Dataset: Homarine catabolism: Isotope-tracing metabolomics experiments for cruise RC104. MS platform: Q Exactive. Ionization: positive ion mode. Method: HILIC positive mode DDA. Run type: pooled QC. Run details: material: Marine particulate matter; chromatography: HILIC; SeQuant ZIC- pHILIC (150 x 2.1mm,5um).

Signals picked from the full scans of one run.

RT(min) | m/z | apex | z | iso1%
17.28 | 74.5312 | 1.1e4 | - | -
17.28 | 358.2008 | 9.5e3 | - | -
17.28 | 259.0081 | 9.0e3 | - | -
17.28 | 648.8844 | 7.5e3 | - | -
17.30 | 397.9707 | 1.2e4 | - | -
17.30 | 88.0892 | 8.2e3 | - | -
17.33 | 203.9933 | 1.0e4 | - | -
17.33 | 140.0167 | 9.0e3 | - | -
17.33 | 252.1439 | 8.2e3 | - | -
17.35 | 103.5510 | 8.2e3 | - | -
17.35 | 238.0347 | 7.7e3 | - | -
17.37 | 215.0876 | 1.1e4 | - | -
17.37 | 169.0469 | 9.0e3 | - | -
17.37 | 160.0124 | 8.5e3 | - | -
17.37 | 245.0241 | 8.4e3 | - | -
17.37 | 99.0921 | 7.9e3 | - | -
17.37 | 195.1224 | 7.9e3 | - | -
17.37 | 181.0413 | 7.8e3 | - | -
17.37 | 134.0964 | 7.6e3 | - | -
17.40 | 138.0548 | 9.1e3 | - | -
17.40 | 234.1851 | 9.1e3 | - | -
17.40 | 165.1465 | 8.4e3 | - | -
17.40 | 144.1018 | 8.2e3 | - | -
17.42 | 84.0579 | 3.2e4 | - | -
17.42 | 141.0220 | 1.1e4 | - | -
17.44 | 503.9107 | 9.3e3 | - | -
17.44 | 136.0215 | 8.2e3 | - | -
17.44 | 221.0076 | 8.0e3 | - | -
17.44 | 110.0604 | 7.8e3 | - | -
17.46 | 109.0763 | 8.8e3 | - | -
17.46 | 260.9971 | 8.3e3 | - | -
17.46 | 201.0300 | 8.0e3 | - | -
17.46 | 209.0701 | 7.9e3 | - | -
17.46 | 82.0531 | 7.9e3 | - | -
17.49 | 215.0885 | 1.6e4 | - | -
17.49 | 224.9873 | 8.9e3 | - | -
17.49 | 193.1334 | 7.8e3 | - | -
17.51 | 313.1431 | 1.2e4 | - | -
17.54 | 122.6881 | 1.3e4 | - | -
17.54 | 123.3942 | 1.1e4 | - | -
